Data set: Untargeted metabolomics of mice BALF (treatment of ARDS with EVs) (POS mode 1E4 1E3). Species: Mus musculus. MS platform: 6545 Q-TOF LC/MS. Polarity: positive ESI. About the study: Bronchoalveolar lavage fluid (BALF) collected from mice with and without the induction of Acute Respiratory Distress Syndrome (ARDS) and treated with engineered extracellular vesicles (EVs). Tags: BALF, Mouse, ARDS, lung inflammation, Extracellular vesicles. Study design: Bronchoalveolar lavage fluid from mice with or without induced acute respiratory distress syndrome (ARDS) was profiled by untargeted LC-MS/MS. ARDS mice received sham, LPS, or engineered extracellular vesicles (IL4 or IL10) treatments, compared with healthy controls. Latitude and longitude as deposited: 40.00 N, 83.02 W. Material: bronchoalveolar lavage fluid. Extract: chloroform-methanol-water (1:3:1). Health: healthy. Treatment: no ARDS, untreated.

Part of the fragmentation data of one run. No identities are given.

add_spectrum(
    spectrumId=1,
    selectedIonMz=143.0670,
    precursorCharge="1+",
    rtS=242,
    peak_list={92.9779: 100.0, 83.0067: 94.5, 74.9312: 84.9, 108.9631: 78.3, 107.0268: 70.1, 82.9958: 40.0, 108.9443: 38.5, 99.0003: 27.7, 71.0774: 21.5, 89.0169: 10.1}
)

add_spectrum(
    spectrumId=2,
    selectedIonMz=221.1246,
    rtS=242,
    peak_list={177.1208: 100.0, 202.9699: 52.2, 188.9426: 48.8, 188.9129: 26.2, 62.9806: 15.1, 202.9144: 14.0, 202.8939: 13.3, 84.9569: 11.4, 70.0640: 10.6, 203.0580: 8.4}
)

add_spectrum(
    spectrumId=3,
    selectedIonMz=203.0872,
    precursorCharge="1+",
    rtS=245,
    peak_list={152.9791: 100.0, 84.9587: 55.5, 171.0620: 48.4, 122.9692: 32.5, 166.9950: 30.0, 203.0871: 26.1, 115.0049: 19.9, 154.9489: 18.5, 136.9831: 18.1, 134.9383: 15.2}
)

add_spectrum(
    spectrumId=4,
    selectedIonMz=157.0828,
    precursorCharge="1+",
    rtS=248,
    peak_list={157.0801: 100.0, 88.9546: 75.2, 92.9017: 68.4, 120.9550: 21.8, 80.9431: 8.2, 92.9278: 5.9, 92.9513: 5.4}
)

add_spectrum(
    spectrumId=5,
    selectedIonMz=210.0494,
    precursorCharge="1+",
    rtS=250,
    peak_list={210.0508: 100.0, 141.9808: 58.3, 192.0687: 18.9, 147.0781: 9.5}
)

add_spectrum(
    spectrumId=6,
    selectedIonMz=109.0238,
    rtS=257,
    peak_list={109.0240: 100.0, 90.9787: 25.6, 79.0120: 11.7, 92.9924: 8.0, 76.9260: 5.5, 77.0210: 3.7, 95.0063: 2.5, 84.9560: 0.8}
)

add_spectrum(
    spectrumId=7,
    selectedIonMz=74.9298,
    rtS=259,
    peak_list={74.9304: 100.0, 56.9646: 8.1, 63.0022: 5.0, 62.9836: 1.6}
)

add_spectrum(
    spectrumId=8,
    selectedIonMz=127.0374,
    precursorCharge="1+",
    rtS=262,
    peak_list={95.0077: 100.0, 79.0133: 90.9, 76.9965: 80.2, 109.0229: 68.6, 92.9916: 66.0, 76.9276: 48.6, 75.0006: 39.4, 54.0348: 24.8, 110.0261: 22.0, 82.0259: 15.6}
)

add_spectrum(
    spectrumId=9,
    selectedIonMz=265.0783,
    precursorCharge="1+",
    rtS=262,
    peak_list={149.0318: 100.0, 136.9302: 82.6, 211.8963: 81.2, 229.9314: 81.1, 180.1010: 70.8, 74.9287: 63.7, 186.9111: 61.0, 206.8635: 58.3, 170.9263: 57.2, 78.9826: 54.0}
)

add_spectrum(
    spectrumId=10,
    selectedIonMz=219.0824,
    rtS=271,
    peak_list={219.0834: 100.0, 201.0728: 24.3, 150.9642: 8.4, 201.0303: 5.1, 200.8704: 4.3, 186.9260: 4.3, 186.9985: 3.3, 186.8792: 2.8, 209.9317: 2.6, 173.0055: 2.0}
)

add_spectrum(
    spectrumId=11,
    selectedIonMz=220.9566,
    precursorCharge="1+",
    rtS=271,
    peak_list={220.9564: 100.0, 94.0521: 69.7, 175.0853: 46.9, 158.0597: 18.0, 130.0628: 10.3, 170.9417: 10.2, 134.0907: 8.6, 146.9743: 8.4, 84.9590: 7.5, 188.8780: 7.1}
)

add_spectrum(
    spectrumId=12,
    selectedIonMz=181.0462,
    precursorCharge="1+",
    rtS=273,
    peak_list={84.9596: 100.0, 134.9405: 22.5, 150.9603: 15.1, 162.9345: 12.7, 134.9832: 7.8, 93.0129: 7.0, 95.0111: 6.6, 133.0028: 6.2, 121.0038: 6.1, 137.0121: 5.8}
)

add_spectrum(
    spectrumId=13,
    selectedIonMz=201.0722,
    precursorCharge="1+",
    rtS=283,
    peak_list={136.9304: 100.0, 201.0727: 98.3, 74.0579: 25.9, 62.9808: 16.8, 168.9521: 13.8, 56.0493: 13.3, 112.0743: 9.9, 146.9596: 6.7, 100.0721: 5.9, 118.9202: 5.2}
)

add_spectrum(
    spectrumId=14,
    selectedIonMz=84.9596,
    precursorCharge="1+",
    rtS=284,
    peak_list={84.9592: 100.0, 56.9644: 10.2}
)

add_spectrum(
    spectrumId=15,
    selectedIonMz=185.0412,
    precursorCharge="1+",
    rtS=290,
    peak_list={136.9842: 100.0, 122.9695: 63.8, 120.9504: 59.3, 166.9958: 54.6, 152.9808: 53.3, 164.0964: 30.7, 185.0405: 30.4, 138.9592: 22.9, 148.9608: 18.3, 123.0257: 16.1}
)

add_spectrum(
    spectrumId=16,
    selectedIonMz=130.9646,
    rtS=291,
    peak_list={84.9594: 100.0, 130.9634: 36.9, 87.0440: 2.7, 102.9424: 2.7}
)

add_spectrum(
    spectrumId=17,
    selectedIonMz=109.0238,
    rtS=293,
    peak_list={109.0236: 100.0, 79.0142: 45.2, 76.9282: 23.6, 90.9794: 16.9, 95.0067: 7.8, 96.9950: 4.2, 107.0089: 2.4, 92.8809: 2.0, 80.9462: 1.4}
)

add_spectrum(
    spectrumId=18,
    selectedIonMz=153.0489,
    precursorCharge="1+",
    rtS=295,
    peak_list={84.9590: 100.0, 122.9690: 94.1, 104.9586: 89.2, 120.9526: 76.3, 88.9538: 60.8, 60.9845: 35.1, 102.9956: 29.4, 121.0007: 28.6, 135.0177: 27.5, 105.0052: 25.0}
)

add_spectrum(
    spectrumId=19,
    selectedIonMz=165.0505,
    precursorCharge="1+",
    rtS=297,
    peak_list={88.9685: 100.0, 100.9322: 89.8, 103.0136: 80.8, 133.0228: 67.9, 86.9536: 53.8, 56.9410: 50.9, 117.0289: 48.0, 146.9575: 42.6, 87.0176: 29.4, 132.9016: 26.0}
)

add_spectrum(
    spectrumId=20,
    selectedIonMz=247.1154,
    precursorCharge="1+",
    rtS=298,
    peak_list={215.0878: 100.0, 247.1126: 33.3, 86.0973: 24.4, 245.0813: 24.4, 74.0199: 22.1, 184.9113: 18.2, 142.0202: 16.9, 155.1166: 15.8, 211.0013: 14.1, 200.9998: 14.0}
)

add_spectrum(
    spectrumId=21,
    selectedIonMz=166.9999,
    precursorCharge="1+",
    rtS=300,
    peak_list={120.9532: 100.0, 84.9594: 79.9, 88.9528: 64.2, 123.0123: 61.2, 96.9959: 51.1, 136.9843: 44.6, 116.9887: 25.4, 104.9667: 25.4, 135.0189: 25.1, 78.9878: 23.7}
)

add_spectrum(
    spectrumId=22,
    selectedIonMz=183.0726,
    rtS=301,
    peak_list={183.0728: 100.0, 136.9319: 19.6, 118.9174: 9.1, 140.0638: 8.9, 165.0496: 8.0, 164.9404: 5.4, 146.9339: 4.9, 98.9802: 4.5, 164.9719: 4.4, 147.0040: 4.0}
)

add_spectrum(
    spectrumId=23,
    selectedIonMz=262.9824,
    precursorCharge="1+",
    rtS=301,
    peak_list={182.9344: 100.0, 84.9594: 83.4, 203.0770: 70.9, 148.9565: 57.0, 178.8894: 52.1, 244.9055: 48.5, 198.9127: 48.5, 212.9479: 46.6, 174.9793: 32.4, 205.9003: 31.2}
)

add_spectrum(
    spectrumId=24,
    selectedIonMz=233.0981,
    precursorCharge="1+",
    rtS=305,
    peak_list={136.9307: 100.0, 127.0352: 46.3, 111.0408: 23.3, 128.9849: 21.8, 98.0320: 21.5, 152.9247: 18.4, 84.9952: 17.8, 68.0216: 17.0, 100.9879: 15.8, 215.0892: 15.3}
)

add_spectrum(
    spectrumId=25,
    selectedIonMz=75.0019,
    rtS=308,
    peak_list={75.0008: 100.0, 56.9411: 13.0, 58.0655: 10.8, 65.9525: 6.7, 56.9548: 2.4}
)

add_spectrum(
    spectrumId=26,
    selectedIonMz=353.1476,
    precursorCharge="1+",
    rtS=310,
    peak_list={219.0533: 100.0, 173.0477: 27.5, 307.1418: 17.1, 249.1016: 5.0, 115.0051: 4.3, 240.8726: 3.2, 288.8792: 3.2, 292.9320: 2.8, 201.9282: 2.8, 240.8866: 2.7}
)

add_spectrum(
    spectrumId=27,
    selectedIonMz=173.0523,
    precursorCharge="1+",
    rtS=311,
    peak_list={154.9755: 100.0, 124.9638: 77.5, 136.9298: 20.5, 56.9646: 19.7, 110.9754: 15.1, 141.0034: 15.0, 122.9475: 13.8, 96.9934: 12.9, 122.9303: 12.4, 140.9546: 10.9}
)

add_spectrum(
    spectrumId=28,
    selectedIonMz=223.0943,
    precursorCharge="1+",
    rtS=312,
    peak_list={223.0944: 100.0, 172.9420: 47.5, 84.9593: 41.6, 186.9698: 37.0, 190.9499: 35.5, 115.0341: 28.5, 57.0339: 28.4, 130.9067: 27.6, 90.9675: 27.5, 120.9684: 26.0}
)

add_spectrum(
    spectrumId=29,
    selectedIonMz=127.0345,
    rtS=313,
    peak_list={127.0336: 100.0, 109.0232: 23.8, 108.9548: 16.7, 95.0067: 14.1, 82.9802: 6.5, 108.9878: 5.3, 57.0297: 5.1, 110.9424: 4.9, 82.9600: 4.3, 102.0068: 1.7}
)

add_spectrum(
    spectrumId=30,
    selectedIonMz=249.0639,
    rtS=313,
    peak_list={249.0641: 100.0, 230.9535: 22.0, 230.9712: 17.9, 203.0562: 8.3, 239.9766: 7.5, 221.9199: 7.0, 216.9775: 6.2, 216.9344: 5.2, 216.9158: 4.5, 128.9862: 3.8}
)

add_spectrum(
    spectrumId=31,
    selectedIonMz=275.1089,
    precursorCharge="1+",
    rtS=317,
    peak_list={275.1089: 100.0, 224.9127: 20.0, 243.0876: 16.9, 233.8609: 9.1, 181.0715: 9.0, 179.8954: 8.0, 200.8903: 7.6, 238.8891: 7.1, 220.8822: 6.8, 129.0205: 6.7}
)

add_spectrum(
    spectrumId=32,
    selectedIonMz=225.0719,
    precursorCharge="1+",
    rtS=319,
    peak_list={84.9597: 100.0, 192.9402: 45.8, 157.0163: 36.1, 172.9273: 30.3, 178.9009: 24.4, 164.1310: 22.5, 137.0238: 21.8, 180.8947: 21.1, 196.9446: 20.4, 175.0168: 19.2}
)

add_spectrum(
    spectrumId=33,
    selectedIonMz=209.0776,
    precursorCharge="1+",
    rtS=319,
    peak_list={209.0771: 100.0, 136.9030: 79.2, 159.0372: 76.9, 55.0534: 76.7, 130.9626: 71.1, 190.9411: 64.7, 112.9917: 57.3, 146.9595: 53.0, 204.8932: 52.2, 118.9624: 49.1}
)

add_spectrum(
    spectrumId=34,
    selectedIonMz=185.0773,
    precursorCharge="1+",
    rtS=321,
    peak_list={122.9677: 100.0, 136.9840: 88.6, 152.9803: 37.5, 104.9567: 18.9, 120.9535: 18.1, 174.8790: 17.5, 166.9986: 15.5, 74.9295: 13.4, 83.0074: 11.7, 152.8983: 10.2}
)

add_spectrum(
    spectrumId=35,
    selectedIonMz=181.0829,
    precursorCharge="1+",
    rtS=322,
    peak_list={123.0404: 100.0, 84.9582: 69.5, 136.9099: 64.5, 150.9620: 63.9, 152.9472: 28.3, 107.0484: 27.5, 93.0125: 20.0, 163.0497: 20.0, 116.9727: 18.3, 116.9305: 17.6}
)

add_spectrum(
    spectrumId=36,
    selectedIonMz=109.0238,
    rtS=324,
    peak_list={109.0244: 100.0, 90.9806: 25.0, 79.0128: 24.3, 80.9911: 15.0, 76.9285: 14.6, 92.9832: 7.2, 84.9591: 5.9, 59.0055: 5.4, 95.0077: 3.8, 107.0096: 2.5}
)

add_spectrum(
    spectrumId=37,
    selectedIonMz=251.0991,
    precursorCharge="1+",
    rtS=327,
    peak_list={251.0997: 100.0, 144.9830: 48.6, 233.0058: 36.3, 120.9493: 33.2, 84.9602: 30.6, 197.0482: 29.2, 214.9120: 24.9, 218.9259: 19.3, 187.9120: 17.4, 140.9239: 16.9}
)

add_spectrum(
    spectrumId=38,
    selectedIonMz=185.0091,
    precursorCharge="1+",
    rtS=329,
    peak_list={123.0116: 100.0, 167.0007: 71.7, 122.9678: 38.4, 136.9842: 23.9, 120.9543: 18.6, 185.0093: 15.3, 105.0083: 12.6, 135.0188: 9.5, 120.9948: 9.2, 81.0700: 4.8}
)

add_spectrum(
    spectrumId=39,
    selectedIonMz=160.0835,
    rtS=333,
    peak_list={118.0678: 100.0, 150.8992: 91.8, 84.9593: 87.4, 129.9504: 54.7, 126.9524: 51.5}
)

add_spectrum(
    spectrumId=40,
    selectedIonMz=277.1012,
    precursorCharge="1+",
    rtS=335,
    peak_list={233.0695: 100.0, 189.0421: 68.7, 100.9909: 37.2, 145.0163: 35.5, 277.1003: 28.1, 224.9123: 18.5, 203.0562: 11.4, 110.1035: 9.7, 258.8996: 9.7, 84.9607: 8.5}
)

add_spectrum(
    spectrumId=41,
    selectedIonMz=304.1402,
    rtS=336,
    peak_list={304.1400: 100.0, 259.0104: 17.8, 287.8814: 2.8, 278.9488: 2.7, 272.0552: 2.2, 278.9195: 1.9, 286.1320: 1.8, 270.9832: 1.6, 197.0129: 1.5, 254.0640: 1.3}
)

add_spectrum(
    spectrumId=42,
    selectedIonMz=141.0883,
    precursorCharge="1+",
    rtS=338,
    peak_list={79.0116: 100.0, 76.9278: 93.9, 96.9271: 64.8, 95.9575: 59.9, 95.0057: 57.8, 92.9926: 51.4, 96.9952: 38.5, 69.0005: 37.7, 122.9497: 37.4, 109.0242: 34.6}
)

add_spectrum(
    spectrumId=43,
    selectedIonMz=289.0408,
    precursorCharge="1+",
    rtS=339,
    peak_list={220.8838: 100.0, 100.9708: 90.0, 252.8954: 83.7, 199.0037: 82.6, 216.9105: 80.4, 199.0408: 75.6, 218.8800: 73.2, 244.1404: 69.9, 262.8075: 66.2, 211.9571: 60.4}
)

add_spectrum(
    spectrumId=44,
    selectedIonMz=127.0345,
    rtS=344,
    peak_list={127.0342: 100.0, 109.0225: 29.5, 95.0071: 21.3, 110.9415: 9.7, 117.9475: 5.1, 54.9436: 4.8, 76.9954: 4.1, 79.0132: 4.0, 108.9513: 2.1, 111.0395: 1.7}
)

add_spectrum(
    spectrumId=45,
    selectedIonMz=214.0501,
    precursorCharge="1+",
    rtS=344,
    peak_list={117.0349: 100.0, 151.9193: 96.2, 84.9606: 69.1, 181.9860: 65.9, 134.0582: 53.7, 140.9155: 38.0, 168.0969: 34.9, 56.0482: 32.8, 133.9093: 25.2, 179.9177: 19.1}
)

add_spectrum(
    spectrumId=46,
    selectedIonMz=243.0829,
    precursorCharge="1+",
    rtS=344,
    peak_list={243.0823: 100.0, 192.9659: 82.2, 215.1769: 58.9, 153.8905: 52.3, 180.9942: 46.1, 152.9935: 41.2, 160.9354: 37.2, 96.9945: 37.0, 178.8787: 28.7, 225.0330: 26.8}
)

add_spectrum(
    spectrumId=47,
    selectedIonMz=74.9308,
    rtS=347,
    peak_list={74.9309: 100.0, 63.0003: 1.5, 58.0325: 1.2}
)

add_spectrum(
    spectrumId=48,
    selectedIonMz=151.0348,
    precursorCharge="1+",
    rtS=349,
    peak_list={103.0137: 100.0, 119.0067: 32.0, 86.9608: 22.5, 88.9975: 22.5, 133.0221: 22.2, 86.9529: 19.1, 148.9568: 15.4, 61.0114: 12.8, 72.9367: 11.3, 91.0553: 8.8}
)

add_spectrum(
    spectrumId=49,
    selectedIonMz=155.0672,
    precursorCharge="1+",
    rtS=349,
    peak_list={95.0084: 100.0, 90.9776: 41.7, 92.9899: 40.1, 90.9023: 33.7, 76.9968: 23.5, 136.9299: 22.8, 123.0001: 22.3, 86.9518: 17.4, 118.9186: 16.6, 124.9615: 14.9}
)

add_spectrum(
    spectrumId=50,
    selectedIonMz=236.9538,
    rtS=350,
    peak_list={236.9522: 100.0, 204.8850: 35.3, 204.9564: 20.8, 202.9933: 18.4, 206.9702: 14.6, 128.9396: 12.5, 218.9776: 6.9, 190.9414: 6.6, 218.8543: 4.4, 222.9696: 3.7}
)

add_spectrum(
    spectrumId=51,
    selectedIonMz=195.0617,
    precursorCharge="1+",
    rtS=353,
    peak_list={84.9596: 100.0, 195.0633: 25.1, 130.9562: 17.2, 121.0769: 11.7, 135.0445: 9.9, 136.0421: 9.4, 127.0379: 8.8, 162.9744: 7.2, 104.9909: 6.9, 128.9594: 5.4}
)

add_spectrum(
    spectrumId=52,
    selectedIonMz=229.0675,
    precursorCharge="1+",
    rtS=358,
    peak_list={229.0670: 100.0, 169.9198: 69.6, 151.0850: 64.5, 176.9531: 47.7, 210.9988: 41.2, 210.9254: 35.9, 180.9877: 32.0, 196.9414: 30.5, 182.9233: 30.4, 210.8752: 29.3}
)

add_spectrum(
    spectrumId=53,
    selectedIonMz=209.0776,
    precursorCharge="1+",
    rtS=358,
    peak_list={209.0787: 100.0, 172.9315: 92.4, 176.9620: 65.9, 177.0514: 48.0, 176.9869: 46.9, 190.1761: 45.6, 190.9732: 40.0, 132.9339: 36.4, 57.0318: 36.2, 190.9013: 35.7}
)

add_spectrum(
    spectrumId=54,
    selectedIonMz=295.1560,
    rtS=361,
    peak_list={295.1532: 100.0, 162.0390: 14.3, 276.9848: 10.8, 262.9797: 8.7, 262.8977: 8.2, 247.8907: 7.1, 226.8222: 5.8, 235.0922: 5.8, 262.9334: 5.2, 276.9412: 4.7}
)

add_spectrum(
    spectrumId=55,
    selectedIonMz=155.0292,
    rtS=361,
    peak_list={123.0035: 100.0, 155.0281: 59.7, 122.9285: 20.7, 136.9310: 19.9, 95.0069: 7.7, 128.0268: 5.4, 137.0172: 5.4, 62.9817: 5.1, 138.9706: 4.9, 84.9594: 4.4}
)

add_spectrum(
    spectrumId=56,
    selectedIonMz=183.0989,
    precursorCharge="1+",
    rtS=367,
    peak_list={136.9294: 100.0, 183.1001: 72.6, 103.0113: 58.0, 133.0244: 51.6, 118.9649: 39.4, 94.0164: 32.5, 77.0368: 31.8, 134.9610: 30.7, 132.9830: 25.4, 155.9335: 18.5}
)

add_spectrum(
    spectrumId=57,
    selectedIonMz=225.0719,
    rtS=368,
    peak_list={225.0730: 100.0, 192.9420: 22.0, 206.9162: 9.9, 121.0636: 4.4, 206.8260: 3.6, 193.0434: 3.0, 206.9444: 2.8, 207.1388: 1.8, 193.1383: 0.7}
)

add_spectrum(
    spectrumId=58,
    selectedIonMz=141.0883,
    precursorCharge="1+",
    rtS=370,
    peak_list={76.9968: 100.0, 97.0614: 68.3, 78.9592: 60.2, 76.9283: 54.3, 56.9646: 47.0, 90.9787: 43.3, 80.9473: 36.7, 96.0791: 35.1, 84.9591: 30.9, 79.0101: 21.9}
)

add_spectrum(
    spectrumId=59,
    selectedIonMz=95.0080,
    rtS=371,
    peak_list={95.0088: 100.0, 76.9974: 23.4, 75.0003: 22.0, 80.9523: 7.6, 62.9798: 6.2, 56.9604: 5.7, 75.0387: 0.8}
)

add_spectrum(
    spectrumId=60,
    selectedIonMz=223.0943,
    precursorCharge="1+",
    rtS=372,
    peak_list={172.9349: 100.0, 84.9590: 77.8, 223.0955: 30.1, 178.1198: 29.3, 132.9023: 27.7, 148.8624: 27.5, 87.0418: 18.9, 190.9482: 18.6, 108.9752: 17.8, 177.0532: 15.7}
)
